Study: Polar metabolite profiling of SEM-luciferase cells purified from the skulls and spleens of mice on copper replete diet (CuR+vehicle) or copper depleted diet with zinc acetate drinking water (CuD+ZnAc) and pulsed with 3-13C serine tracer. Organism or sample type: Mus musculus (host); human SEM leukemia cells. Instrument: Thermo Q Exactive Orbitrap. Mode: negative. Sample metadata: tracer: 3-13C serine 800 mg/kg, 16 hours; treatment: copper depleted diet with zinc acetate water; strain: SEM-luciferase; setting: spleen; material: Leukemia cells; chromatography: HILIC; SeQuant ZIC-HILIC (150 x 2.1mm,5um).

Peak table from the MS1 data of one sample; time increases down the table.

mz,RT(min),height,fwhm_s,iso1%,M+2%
230.968,9.87,2.5e5,16,-,-
672.941,9.87,2.3e5,7,-,-
240.052,9.87,2.1e5,22,-,-
196.951,9.87,1.9e5,9,-,-
112.004,9.87,1.8e5,13,-,-
492.944,9.89,1.7e6,15,18,-
103.004,9.89,1.6e6,17,-,-
88.988,9.89,1.5e6,45,-,-
314.906,9.89,1.3e6,14,-,-
292.924,9.89,1.3e6,13,-,-
420.023,9.89,1.1e6,10,-,-
158.926,9.89,1.0e6,13,-,-
295.886,9.89,9.7e5,62,-,-
174.947,9.89,9.3e5,24,-,-
175.034,9.89,7.3e5,27,-,-
98.974,9.89,5.7e5,25,-,-
172.026,9.89,3.7e5,39,-,-
455.926,9.89,3.5e5,14,-,-
537.055,9.89,3.0e5,10,-,-
428.059,9.89,2.9e5,17,-,-
254.914,9.89,2.6e5,16,-,-
294.180,9.89,2.6e5,77,-,-
411.049,9.89,2.1e5,12,-,-
134.944,9.89,1.8e5,7,-,-
261.110,9.91,8.9e5,13,-,-
273.002,9.91,6.6e5,20,-,-
521.060,9.91,5.2e5,18,-,-
96.973,9.91,5.0e5,15,-,-
407.084,9.91,4.3e5,40,-,-
154.051,9.91,2.7e5,22,-,-
376.042,9.91,2.4e5,14,-,-
232.903,9.91,2.1e5,9,-,-
96.944,9.91,1.6e5,9,-,-
177.004,9.93,7.9e5,17,-,-
412.884,9.93,3.9e5,14,-,-
357.001,9.93,2.9e5,12,-,-
185.969,9.93,2.8e5,58,-,-
410.961,9.93,2.5e5,18,-,-
511.076,9.93,2.4e5,21,-,-
333.060,9.95,2.3e6,12,-,-
493.065,9.95,2.5e5,15,-,-
259.023,9.97,1.6e6,24,-,-
395.029,9.97,1.3e6,13,12,-
376.022,9.97,8.2e5,13,-,-
337.042,9.97,7.2e5,17,-,-
277.033,9.97,4.8e5,8,-,-
299.016,9.97,4.0e5,13,-,-
136.962,9.97,3.8e5,27,-,-
394.032,9.97,3.3e5,9,-,-
198.062,9.97,2.7e5,53,-,-
349.041,9.97,2.6e5,8,-,-
178.941,9.97,1.6e5,10,-,-
377.018,9.99,2.6e6,13,12,-
393.013,9.99,1.8e6,13,12,-
361.023,9.99,1.2e6,15,-,-
392.017,9.99,6.2e5,12,-,-
185.010,9.99,5.4e5,44,-,-
294.985,9.99,4.6e5,21,-,-
183.013,9.99,4.6e5,77,-,-
423.079,9.99,3.7e5,16,-,-
463.074,9.99,3.1e5,17,-,-
229.036,9.99,3.1e5,38,-,-
360.027,9.99,2.7e5,8,-,-
115.077,9.99,2.5e5,44,-,-
171.103,9.99,1.9e5,13,-,-
434.040,9.99,1.9e5,12,-,-
273.026,9.99,1.9e5,9,-,-
279.073,9.99,1.9e5,7,-,-
367.070,9.99,1.6e5,13,-,-
198.005,10.01,3.5e5,12,-,-
276.988,10.01,3.5e5,31,-,-
261.073,10.01,2.0e5,6,-,-
319.012,10.03,2.4e6,12,13,-
161.046,10.03,1.3e6,21,-,-
133.009,10.03,1.1e6,9,-,-
133.019,10.03,8.3e5,13,-,-
318.016,10.03,6.5e5,9,-,-
336.063,10.03,6.5e5,9,-,-
373.023,10.03,5.4e5,24,-,-
133.007,10.03,4.0e5,16,-,-
199.025,10.03,3.0e5,36,-,-
230.991,10.03,2.7e5,13,-,-
335.033,10.03,2.5e5,8,-,-
332.032,10.05,2.3e6,13,-,-
348.027,10.05,2.2e6,22,-,-
350.043,10.05,8.5e5,12,-,-
270.987,10.05,7.0e5,23,-,-
252.974,10.05,4.4e5,13,-,-
302.534,10.05,2.8e5,7,-,-
223.025,10.05,2.2e5,6,-,-
215.033,10.05,2.2e5,9,-,-
189.005,10.05,2.1e5,22,-,-
463.056,10.05,1.9e5,12,-,-
129.056,10.05,1.7e5,18,-,-
135.051,10.05,1.6e5,6,-,-
308.993,10.07,3.9e5,12,-,-
171.997,10.07,3.7e5,13,-,-
187.025,10.07,3.2e5,73,-,-
277.038,10.07,3.1e5,22,-,-
281.249,10.07,2.2e5,43,-,-
341.110,10.07,2.1e5,14,-,-
265.148,10.07,2.0e5,9,-,-
196.062,10.07,1.9e5,15,-,-
167.035,10.07,1.8e5,20,-,-
236.106,10.07,1.7e5,13,-,-
331.032,10.07,1.7e5,27,-,-
334.031,10.09,8.8e5,14,-,-
305.033,10.09,8.1e5,17,-,-
243.063,10.09,3.5e5,25,-,-
235.046,10.09,3.0e5,24,-,-
246.043,10.09,2.6e5,81,-,-
104.036,10.09,2.2e5,14,-,-
345.987,10.09,1.7e5,12,-,-
221.061,10.10,1.1e6,14,-,-
159.011,10.10,3.9e5,14,-,-
119.017,10.10,3.4e5,12,-,-
222.063,10.10,2.9e5,14,-,-
137.028,10.10,2.6e5,12,-,-
91.022,10.10,2.5e5,50,-,-
377.074,10.10,2.5e5,22,-,-
166.051,10.10,2.3e5,22,-,-
239.078,10.10,2.3e5,9,-,-
315.017,10.12,1.9e6,14,12,-
307.031,10.12,1.6e6,15,-,-
316.037,10.12,1.2e6,14,-,-
309.047,10.12,9.9e5,17,-,-
265.057,10.12,6.7e5,20,-,-
133.056,10.12,4.1e5,9,-,-
465.071,10.12,2.6e5,14,-,-
236.988,10.12,2.6e5,13,-,-
407.065,10.12,2.2e5,10,-,-
128.010,10.12,2.1e5,21,-,-
159.067,10.12,1.8e5,9,-,-
384.052,10.12,1.8e5,9,-,-
184.062,10.12,1.8e5,24,-,-
323.063,10.14,3.6e6,32,15,-
170.994,10.14,3.2e6,15,-,-
303.037,10.14,1.9e6,27,14,-
314.021,10.14,4.1e5,13,-,-
241.036,10.14,3.4e5,10,-,-
198.004,10.14,2.8e5,8,-,-
543.030,10.14,2.7e5,9,-,-
347.027,10.14,2.3e5,24,-,-
564.964,10.14,2.0e5,8,-,-
154.050,10.14,1.9e5,14,-,-
365.976,10.14,1.7e5,16,-,-
127.040,10.14,1.5e5,8,-,-
197.980,10.16,1.1e6,10,-,-
382.552,10.16,6.7e5,13,-,-
301.021,10.16,3.7e5,17,-,-
293.052,10.16,3.5e5,9,-,-
273.026,10.16,2.0e5,7,-,-
629.139,10.18,8.7e5,13,29,-
502.953,10.18,8.5e5,13,-,-
467.036,10.18,5.7e5,14,-,-
154.003,10.18,4.2e5,29,-,-
263.041,10.18,3.9e5,18,-,-
565.014,10.18,3.8e5,7,-,-
391.090,10.18,3.1e5,16,-,-
866.129,10.18,3.1e5,12,-,-
112.041,10.18,3.0e5,69,-,-
125.036,10.18,2.6e5,20,-,-
600.930,10.18,2.5e5,7,-,-
127.999,10.18,1.7e5,13,-,-
417.069,10.18,1.7e5,12,-,-
275.980,10.18,1.7e5,12,-,-
692.982,10.18,1.5e5,14,-,-
174.013,10.20,1.1e6,27,-,-
461.058,10.20,5.6e5,14,-,-
568.983,10.20,4.0e5,25,-,-
432.560,10.20,3.0e5,7,68,-
223.025,10.20,1.9e5,7,-,-
168.991,10.22,1.1e6,13,-,-
250.973,10.22,6.4e5,14,-,-
480.983,10.22,5.1e5,15,-,-
257.031,10.22,4.9e5,15,-,-
153.991,10.22,4.4e5,12,-,-
195.030,10.22,3.2e5,16,-,-
156.996,10.22,3.1e5,33,-,-
213.041,10.22,3.0e5,18,-,-
332.063,10.22,2.4e5,9,-,-
380.065,10.24,7.2e5,17,-,-
175.034,10.24,4.2e5,9,-,-
503.954,10.24,2.7e5,10,-,-
381.032,10.24,2.7e5,14,-,-
388.022,10.24,2.4e5,12,-,-
379.069,10.24,2.2e5,12,-,-
481.065,10.24,2.0e5,25,-,-
143.072,10.24,2.0e5,17,-,-
389.018,10.26,9.5e5,10,-,-
154.004,10.26,4.9e5,9,-,-
116.072,10.26,2.7e5,32,-,-
351.028,10.26,2.1e5,7,-,-
263.005,10.26,1.9e5,7,-,-
291.037,10.26,1.7e5,17,-,-
426.043,10.28,3.8e5,21,-,-
247.047,10.28,3.3e5,50,-,-
401.017,10.28,2.2e5,20,-,-
393.013,10.30,1.4e6,19,12,-
289.035,10.30,7.6e5,12,-,-
386.017,10.30,2.8e5,9,-,-
348.957,10.30,2.7e5,6,-,-
183.030,10.30,2.1e5,14,-,-
101.036,10.30,1.9e5,22,-,-
88.988,10.32,1.6e6,5,-,-
249.062,10.32,5.1e5,13,-,-
164.036,10.32,2.9e5,51,-,-
91.030,10.32,1.4e5,15,-,-
423.054,10.34,9.3e5,15,-,-
279.053,10.34,7.6e5,15,-,-
365.085,10.34,7.6e5,23,-,-
326.974,10.34,7.1e5,17,-,-
477.071,10.34,5.1e5,16,-,-
197.999,10.34,3.9e5,12,-,-
319.045,10.34,3.9e5,14,-,-
198.005,10.34,3.7e5,14,-,-
335.017,10.34,2.2e5,74,-,-
187.062,10.34,2.2e5,29,-,-
87.020,10.34,2.1e5,16,-,-
101.025,10.36,3.6e6,28,-,-
228.997,10.36,3.0e6,14,-,-
135.025,10.36,1.6e6,15,-,-
602.989,10.36,8.6e5,30,-,-
459.002,10.36,5.5e5,9,-,-
153.991,10.36,4.3e5,13,-,-
260.993,10.36,2.8e5,15,-,-
124.023,10.36,2.7e5,20,-,-
267.015,10.36,2.6e5,12,-,-
423.079,10.36,1.8e5,16,-,-
221.155,10.36,1.8e5,12,-,-
156.013,10.36,1.3e5,7,-,-
157.012,10.37,1.7e6,16,-,-
217.036,10.37,1.5e6,19,-,-
326.965,10.37,2.4e5,8,-,-
422.057,10.37,2.3e5,10,-,-
452.994,10.37,2.0e5,9,-,-
130.999,10.37,1.8e5,7,-,-
307.048,10.39,1.0e6,14,-,-
535.038,10.39,5.4e5,15,-,-
89.006,10.39,4.0e5,15,-,-
172.986,10.39,3.0e5,12,-,-
261.026,10.39,2.3e5,10,-,-
202.036,10.39,2.2e5,12,-,-
81.046,10.39,1.4e5,6,-,-
437.020,10.41,2.2e6,12,13,-
415.038,10.41,1.9e6,17,16,-
197.978,10.41,1.1e6,47,-,-
350.043,10.41,6.6e5,13,-,-
228.985,10.41,4.9e5,13,-,-
306.052,10.41,3.7e5,9,-,-
795.056,10.41,3.0e5,10,-,-
685.011,10.41,2.8e5,9,-,-
105.758,10.41,2.7e5,13,-,-
136.004,10.41,2.6e5,25,-,-
230.000,10.41,2.5e5,12,-,-
244.971,10.41,2.2e5,10,-,-
328.938,10.41,2.0e5,12,-,-
237.125,10.41,1.7e5,17,-,-
135.034,10.43,1.3e6,12,-,-
195.051,10.43,6.2e5,21,-,-
135.037,10.43,6.2e5,17,-,-
366.971,10.43,2.8e5,27,-,-
154.050,10.43,1.6e5,10,-,-
352.042,10.45,3.8e5,12,-,-
311.063,10.45,3.6e5,30,-,-
240.052,10.45,2.4e5,17,-,-
285.026,10.45,1.9e5,15,-,-
150.002,10.45,1.2e5,8,-,-
378.038,10.47,8.3e5,22,-,-
483.045,10.47,5.4e5,14,-,-
278.057,10.47,2.8e5,7,-,-
214.985,10.47,2.8e5,17,-,-
603.991,10.47,2.5e5,28,-,-
229.036,10.47,2.1e5,14,-,-
127.051,10.47,1.7e5,9,-,-
379.034,10.49,3.2e6,31,15,-
155.000,10.49,2.8e6,17,-,-
80.965,10.49,2.0e6,65,-,-
89.025,10.49,1.7e6,96,-,-
587.032,10.49,1.2e6,10,-,-
243.015,10.49,6.6e5,15,-,-
522.043,10.49,4.9e5,9,-,-
154.003,10.49,3.9e5,8,-,-
453.022,10.49,3.5e5,16,-,-
184.002,10.49,2.6e5,15,-,-
732.051,10.49,1.8e5,8,-,-
546.504,10.51,1.7e6,12,54,-
456.994,10.51,1.3e6,17,-,-
363.069,10.51,3.0e5,18,-,-
365.522,10.51,1.9e5,8,-,-
235.046,10.51,1.8e5,8,-,-
368.009,10.53,1.0e6,17,20,-
289.116,10.53,4.3e5,14,-,-
170.958,10.53,2.8e5,16,-,-
171.103,10.53,1.9e5,13,-,-
367.487,10.55,1.2e6,16,44,-
331.495,10.55,3.1e5,9,-,-
726.956,10.55,2.8e5,17,-,-
399.043,10.55,2.5e5,35,-,-
509.948,10.55,2.2e5,6,-,-
282.463,10.57,1.2e6,12,-,-
736.986,10.57,8.3e5,17,69,-
312.464,10.57,7.8e5,15,36,-
744.088,10.57,4.7e5,18,-,-
189.052,10.57,3.9e5,16,-,-
564.938,10.57,3.5e5,13,-,-
565.963,10.57,2.3e5,9,-,-
129.056,10.57,2.2e5,35,-,-
424.965,10.57,1.9e5,7,-,-
311.470,10.59,8.6e5,12,-,-
668.980,10.59,7.9e5,16,-,-
647.920,10.59,4.9e5,14,-,-
565.935,10.59,4.8e5,13,-,-
577.948,10.59,4.0e5,8,-,-
396.043,10.59,3.3e5,10,-,-
603.967,10.59,3.2e5,12,-,-
547.223,10.59,3.1e5,25,-,-
757.967,10.59,3.1e5,20,-,-
623.949,10.59,3.0e5,12,-,-
557.496,10.59,2.3e5,8,-,-
833.962,10.59,2.0e5,15,-,-
528.460,10.61,3.6e6,12,-,-
281.464,10.61,1.9e6,15,33,-
573.966,10.61,1.1e6,13,29,-
285.977,10.61,7.3e5,10,-,-
267.036,10.61,6.7e5,14,-,-
357.971,10.61,4.5e5,18,-,-
723.916,10.61,3.8e5,15,-,-
290.968,10.61,3.8e5,14,-,-
533.207,10.61,3.8e5,29,-,-
189.022,10.61,3.3e5,23,-,-
182.976,10.61,3.0e5,15,-,-
442.976,10.61,2.8e5,21,-,-
272.001,10.61,2.8e5,15,-,-
254.972,10.61,2.3e5,84,-,-
565.915,10.61,2.0e5,7,-,-
735.984,10.62,2.5e6,17,-,-
570.966,10.62,2.2e6,18,35,-
362.042,10.62,2.2e6,16,-,-
241.012,10.62,1.9e6,14,-,-
323.030,10.62,1.6e6,16,-,-
587.981,10.62,1.5e6,15,34,26
286.479,10.62,1.3e6,14,-,-
563.937,10.62,1.1e6,13,-,-
264.976,10.62,1.0e6,16,31,-
379.090,10.62,7.2e5,87,-,-
781.462,10.62,7.2e5,8,72,-
276.981,10.62,5.5e5,13,-,-
466.003,10.62,5.5e5,15,-,-
252.491,10.62,5.3e5,12,-,-
631.972,10.62,3.9e5,14,79,-
519.191,10.62,2.7e5,28,-,-
683.992,10.62,2.7e5,12,-,-
476.467,10.62,2.5e5,8,-,-
792.948,10.62,2.3e5,10,-,-
128.010,10.62,2.2e5,38,-,-
495.081,10.62,1.7e5,28,-,-
372.041,10.62,1.7e5,10,-,-
175.036,10.64,3.4e6,6,-,-
75.009,10.64,3.0e6,31,-,-
549.941,10.64,2.3e6,15,24,24
465.478,10.64,1.6e6,10,29,-
309.047,10.64,1.5e6,16,-,-
372.004,10.64,1.1e6,16,-,-
293.487,10.64,7.1e5,14,25,-
576.948,10.64,6.3e5,14,59,-
304.983,10.64,5.4e5,27,-,-
180.522,10.64,5.0e5,10,-,-
447.993,10.64,4.9e5,14,-,-
164.029,10.64,4.8e5,18,-,-
538.950,10.64,4.4e5,12,74,-
260.861,10.64,4.1e5,15,-,-
359.990,10.64,4.0e5,15,-,-
310.989,10.64,3.5e5,28,-,-
445.064,10.64,3.2e5,8,-,-
445.005,10.64,3.1e5,10,-,-
669.982,10.64,2.7e5,9,-,-
211.002,10.64,2.7e5,30,-,-
558.913,10.64,2.7e5,10,-,-
567.939,10.64,2.6e5,9,-,-
586.013,10.64,2.4e5,15,-,-
529.459,10.66,1.0e6,12,-,-
461.059,10.66,9.1e5,16,28,-
476.991,10.66,5.6e5,13,-,-
158.926,10.66,4.4e5,16,-,-
200.994,10.66,4.2e5,13,-,-
353.053,10.66,3.9e5,13,-,-
506.021,10.66,3.6e5,9,-,-
272.481,10.66,3.6e5,14,-,-
278.952,10.66,3.1e5,15,-,-
101.061,10.66,2.8e5,15,-,-
144.031,10.66,2.6e5,22,-,-
291.009,10.66,2.1e5,57,-,-
198.064,10.66,2.1e5,7,-,-
319.045,10.66,1.8e5,9,-,-
153.990,10.68,5.2e5,12,-,-
347.061,10.68,5.0e5,17,-,-
703.996,10.68,4.4e5,18,-,-
371.540,10.68,4.1e5,16,-,-
424.978,10.68,4.0e5,14,-,-
